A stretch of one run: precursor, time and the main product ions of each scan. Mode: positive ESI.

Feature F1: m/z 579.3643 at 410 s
133.088:100
89.061:82
247.208:73
177.114:65
407.209:65
451.234:61
495.261:49
121.066:47
144.079:45
291.235:38
166.092:32
147.083:22
577.410:22
363.183:21

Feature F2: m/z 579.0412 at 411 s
133.091:100
89.063:69
247.215:69
177.119:65
451.246:58
407.219:50
144.082:42
495.274:42
121.069:40
291.242:35
166.097:32
363.192:25
221.147:19
165.097:18

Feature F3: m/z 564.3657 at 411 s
561.417:100
133.091:53
562.420:40
561.508:39
451.246:36
89.063:36
247.215:36
177.119:34
121.069:29
407.219:28
495.274:21
144.083:18
166.097:17
562.511:17

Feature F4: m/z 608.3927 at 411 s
605.445:100
133.091:45
606.448:39
177.119:32
247.215:28
89.063:27
451.247:24
407.218:21
144.083:20
495.274:19
166.097:18
121.069:15
291.242:14
363.190:9

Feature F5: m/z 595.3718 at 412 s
301.166:100
595.372:65
180.109:33
593.365:28
593.698:25
302.170:19
133.091:18
247.215:12
89.063:12
451.247:11
177.119:10
407.218:10
144.083:8
495.274:8

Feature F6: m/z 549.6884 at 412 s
133.091:100
89.063:75
451.246:64
247.216:61
177.120:52
407.218:49
121.070:44
144.083:39
495.274:37
547.384:37
291.243:31
147.086:26
257.174:26
166.097:25

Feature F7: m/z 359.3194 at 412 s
135.126:100
149.143:91
163.087:77
105.041:70
121.110:55
107.093:52
109.108:51
95.092:47
359.319:43
163.160:41
195.152:25
147.127:23
161.144:23
93.076:22

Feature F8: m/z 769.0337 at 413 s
133.095:100
291.252:60
247.223:60
177.125:53
89.066:44
144.087:32
166.102:29
451.262:26
407.232:23
495.289:19
221.154:18
188.116:17
121.073:17
165.103:15

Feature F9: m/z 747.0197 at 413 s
133.095:100
247.223:60
291.252:54
177.125:54
89.066:42
144.087:32
166.103:29
451.260:28
407.230:24
188.116:20
495.290:19
221.154:19
121.073:18
165.102:17

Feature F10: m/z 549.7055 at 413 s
133.095:100
89.065:68
247.223:63
451.259:59
177.124:58
121.073:56
407.230:54
547.401:50
495.288:36
144.087:34
166.102:30
291.252:28
147.090:24
165.103:23

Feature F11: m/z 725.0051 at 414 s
133.095:100
247.223:68
291.252:61
177.125:58
89.066:49
144.087:32
451.261:30
166.102:27
407.231:23
121.073:22
495.290:21
221.154:20
165.103:18
188.116:17

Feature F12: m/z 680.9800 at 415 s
133.096:100
247.224:71
177.126:54
291.254:54
89.066:50
144.088:32
451.263:31
166.103:28
121.074:27
407.233:26
495.292:22
365.163:21
165.103:21
188.118:18

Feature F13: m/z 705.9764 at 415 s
705.975:100
133.096:10
247.224:9
702.970:8
702.465:7
291.254:7
177.126:6
144.088:6
89.066:6
451.263:5
166.103:5
407.234:5
703.471:4
495.292:4

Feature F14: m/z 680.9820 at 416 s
133.096:100
247.225:79
89.066:61
291.255:58
177.126:53
451.265:35
144.089:33
407.236:32
166.104:31
121.074:30
495.294:24
165.104:20
221.156:19
147.092:18

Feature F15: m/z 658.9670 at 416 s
133.096:100
247.225:74
291.254:55
177.126:55
89.067:53
144.088:35
451.264:32
121.074:30
166.104:29
407.236:27
495.293:20
165.104:19
147.091:17
221.157:16

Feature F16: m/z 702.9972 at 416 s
133.096:100
247.225:67
291.255:60
177.126:60
89.066:52
144.089:34
451.264:33
166.104:28
407.235:27
121.074:24
495.294:22
165.104:19
221.155:18
188.118:18

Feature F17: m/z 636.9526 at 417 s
133.096:100
247.225:80
291.255:57
177.126:54
89.066:52
144.088:37
451.264:36
121.074:33
407.235:32
166.104:25
495.295:25
165.104:22
221.155:19
147.092:17

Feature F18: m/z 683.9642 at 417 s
683.963:100
133.096:10
247.225:8
680.954:8
680.452:7
177.126:6
144.088:6
451.264:5
89.066:5
291.254:5
407.235:5
166.104:4
681.458:4
495.293:4

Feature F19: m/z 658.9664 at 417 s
133.096:100
247.225:78
89.066:57
291.255:49
177.126:48
451.263:35
144.088:32
121.074:31
407.235:29
166.103:26
495.293:23
165.104:18
147.092:18
221.155:16

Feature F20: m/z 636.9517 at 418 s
133.096:100
247.224:87
89.066:62
177.126:59
291.254:55
144.088:39
121.074:38
451.264:37
407.234:37
166.103:29
495.293:26
165.104:22
147.092:21
221.156:18

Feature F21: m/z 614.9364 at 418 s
133.096:100
247.225:83
89.066:61
177.126:58
291.254:58
121.074:40
144.088:38
451.264:38
407.235:37
166.104:31
495.293:26
165.104:25
221.156:19
147.092:18

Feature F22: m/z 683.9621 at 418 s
683.962:100
133.096:11
247.224:8
680.955:7
89.066:6
680.451:6
144.088:6
177.126:6
451.263:5
291.254:5
407.235:5
495.294:4
166.103:4
681.458:4

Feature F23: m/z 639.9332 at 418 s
639.932:100
133.096:9
636.924:8
247.225:8
636.422:7
177.126:6
451.264:5
89.066:5
144.088:5
407.234:5
291.254:5
637.423:4
166.104:4
495.293:4

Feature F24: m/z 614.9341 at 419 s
133.095:100
247.223:87
89.066:66
177.125:54
291.253:49
451.262:45
144.087:42
407.233:41
121.073:40
495.292:30
166.103:28
165.103:25
147.091:24
319.248:17

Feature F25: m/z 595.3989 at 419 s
595.398:100
592.390:9
592.892:7
133.095:6
247.224:5
177.125:4
89.066:4
451.261:4
144.088:3
407.232:3
593.392:3
291.252:3
121.073:3
495.291:2

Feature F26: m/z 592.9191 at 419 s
133.095:100
247.224:76
89.066:53
177.125:49
451.262:41
291.252:41
121.074:39
407.232:36
144.087:35
299.161:28
495.290:26
166.103:24
147.091:23
165.102:20

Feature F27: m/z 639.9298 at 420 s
639.930:100
133.095:10
636.922:9
247.224:8
636.420:8
177.125:6
89.066:6
144.088:5
407.234:5
451.262:5
637.422:5
166.103:5
291.253:4
495.292:4

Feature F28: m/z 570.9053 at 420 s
568.262:100
133.095:64
247.223:53
89.066:37
177.125:33
569.267:33
121.073:31
567.260:29
451.261:26
291.254:24
407.234:22
495.289:20
347.135:17
144.088:16

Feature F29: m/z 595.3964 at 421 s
595.397:100
592.388:10
133.095:7
592.889:6
89.066:6
247.223:5
177.125:4
593.394:4
144.087:4
407.231:4
451.262:4
166.102:3
121.073:3
291.252:2

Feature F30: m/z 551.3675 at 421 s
257.183:100
551.368:99
258.186:16
180.114:12
548.360:10
548.860:7
133.095:6
451.261:5
247.222:5
549.363:5
89.066:5
549.411:3
177.125:3
121.073:3

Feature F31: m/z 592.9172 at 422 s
133.095:100
247.223:72
589.430:72
89.065:69
177.125:58
590.432:53
121.072:45
291.251:44
451.260:41
144.088:40
407.231:36
149.106:35
166.101:26
495.287:25

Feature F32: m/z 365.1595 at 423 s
365.160:100
105.041:9
363.357:7
243.116:7
107.093:5
149.146:5
97.110:4
147.127:4
207.148:4
363.274:4
133.100:3
179.117:3
241.234:3
349.220:3

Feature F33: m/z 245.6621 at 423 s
207.137:100
225.148:73
161.144:65
173.145:50
105.077:47
216.141:43
119.093:42
121.108:39
147.125:37
234.153:36
98.992:35
107.092:35
159.126:34
188.127:31

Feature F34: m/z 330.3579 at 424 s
312.347:100
282.333:60
149.069:53
294.333:22
313.350:16
105.040:15
268.319:13
109.108:13
95.092:12
283.338:7
97.106:5
328.216:5
251.100:5
314.353:4

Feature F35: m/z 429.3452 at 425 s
429.345:100
324.348:11
151.085:3
325.349:2
191.120:1
353.224:1
277.111:1
339.248:1
427.302:1
380.339:1
371.236:1
109.108:1
184.084:1
95.090:1

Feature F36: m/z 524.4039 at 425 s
184.086:100
104.114:23
524.405:22
521.343:7
185.089:7
341.326:6
125.008:6
86.102:4
506.395:4
522.345:4
258.126:3
133.095:3
89.065:2
105.115:2

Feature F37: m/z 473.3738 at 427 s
473.375:100
165.101:3
133.095:2
471.353:2
471.315:1
177.125:1
89.064:1
470.274:1
449.285:1
144.087:1
450.305:1

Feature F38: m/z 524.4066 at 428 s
184.086:100
104.114:24
524.407:23
521.344:8
185.089:6
125.009:5
506.396:5
522.350:5
341.329:5
86.102:3
258.128:3
133.096:2
507.400:2
478.361:2

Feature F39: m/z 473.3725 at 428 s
473.377:100
165.103:5
133.094:4
471.366:3
177.125:3
471.327:3
89.065:2
85.106:1
251.097:1
339.248:1
333.212:1
289.184:1
357.255:1
221.155:1

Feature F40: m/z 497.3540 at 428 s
497.354:100
155.021:51
98.991:15
494.346:12
494.848:10
495.346:6
173.033:5
133.095:5
436.350:4
482.360:4
89.066:4
229.062:4
464.347:3
241.233:3

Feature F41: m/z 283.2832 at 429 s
121.110:100
107.093:96
95.092:83
135.126:78
83.092:75
149.143:73
93.077:65
97.071:58
97.108:56
81.076:53
69.075:44
139.122:44
163.160:40
109.109:37

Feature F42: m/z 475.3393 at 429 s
475.339:100
473.377:83
472.331:18
472.834:15
165.103:12
133.095:7
89.065:5
177.125:3
166.104:3
144.088:3
251.098:2
375.228:2
333.217:2
289.181:1

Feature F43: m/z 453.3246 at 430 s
453.324:100
450.316:32
450.819:23
451.322:9
89.066:6
133.096:6
177.124:3
277.116:3
375.221:3
241.232:3
85.108:3
251.096:2
151.087:2
428.300:2

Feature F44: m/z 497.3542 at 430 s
497.354:100
155.021:34
494.345:13
98.991:11
482.359:10
494.849:9
325.275:8
436.352:8
464.349:6
133.096:6
353.273:4
495.348:4
392.359:4
89.066:4

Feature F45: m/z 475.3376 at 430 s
475.338:100
473.374:55
472.330:20
472.830:16
165.103:7
133.094:6
89.065:5
177.123:3
144.087:3
333.211:2
85.106:2
289.183:2
251.095:2
277.113:1

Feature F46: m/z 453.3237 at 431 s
453.324:100
450.315:38
450.816:25
451.317:8
133.095:5
251.097:5
89.065:4
207.067:3
241.234:3
85.106:3
233.086:3
144.087:3
277.115:2
289.182:2

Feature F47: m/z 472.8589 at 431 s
133.095:100
89.065:71
177.124:54
471.336:34
450.317:28
165.102:28
144.087:28
333.212:26
251.096:22
339.240:22
357.259:21
470.368:21
289.183:19
85.106:18

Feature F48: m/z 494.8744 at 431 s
155.021:100
98.990:36
133.095:25
89.065:19
177.124:14
173.032:11
144.087:10
493.277:8
289.183:7
479.394:6
333.210:6
229.065:6
492.335:6
472.331:6

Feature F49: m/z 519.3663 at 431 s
519.367:100
517.404:28
516.358:10
516.860:7
133.095:5
517.334:5
517.506:4
177.124:3
89.066:3
144.087:3
251.045:2
333.213:2
184.087:2
478.357:2

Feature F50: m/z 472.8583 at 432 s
133.094:100
89.065:68
177.124:44
85.107:33
289.183:28
144.086:27
333.210:26
154.096:23
251.094:20
450.315:18
471.334:18
277.114:17
375.220:17
142.096:16

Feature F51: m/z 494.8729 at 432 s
155.021:100
133.094:32
98.990:26
89.065:24
177.124:20
144.086:12
492.331:12
173.032:8
229.063:7
289.180:6
333.207:6
71.091:5
493.328:5
375.222:5

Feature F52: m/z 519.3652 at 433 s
519.365:100
517.402:26
516.357:10
516.857:7
133.095:5
517.328:5
517.504:4
89.065:4
177.123:3
478.358:2
333.209:2
144.087:2
177.004:2
166.102:2

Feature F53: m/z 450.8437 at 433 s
133.096:100
89.066:82
251.095:45
428.301:45
177.123:41
333.209:34
277.113:26
151.085:24
233.088:23
207.066:21
241.236:19
289.178:19
428.800:19
221.151:18

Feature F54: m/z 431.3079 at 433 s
429.346:100
431.307:75
428.300:66
428.802:58
429.304:21
277.115:11
251.096:10
289.235:10
406.286:7
233.085:7
161.144:7
133.095:7
207.067:7
429.801:5

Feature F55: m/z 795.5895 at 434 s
795.590:100
133.094:1

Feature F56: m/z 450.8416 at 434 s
133.094:100
89.064:87
251.095:63
144.087:42
428.298:41
277.112:37
233.085:34
177.123:32
85.105:29
449.309:28
333.211:27
207.065:25
221.152:24
429.296:23

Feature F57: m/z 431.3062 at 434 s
429.344:100
431.307:85
428.298:74
428.799:59
429.301:34
251.097:12
277.115:10
89.066:9
133.094:8
406.285:6
429.803:6
233.084:6
207.068:5
406.784:5

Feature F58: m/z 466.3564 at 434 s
294.334:100
312.345:26
295.337:26
463.332:18
466.356:14
89.065:10
155.019:10
133.094:9
464.333:8
448.345:7
165.102:6
392.313:6
313.347:5
177.122:4

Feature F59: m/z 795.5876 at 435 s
795.588:100
133.093:1

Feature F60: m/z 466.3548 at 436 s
294.333:100
295.337:28
312.345:22
466.354:11
463.326:10
155.019:7
464.332:6
165.101:6
392.315:6
133.093:5
313.347:5
89.065:5
448.344:4
296.340:2

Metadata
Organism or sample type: Homo sapiens
MS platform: impact
Method: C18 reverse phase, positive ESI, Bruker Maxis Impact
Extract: methanol-water (1:1)
Material: feces
Clinical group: type 1 diabetes
Data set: SEED Grants - - Fecal
Accession: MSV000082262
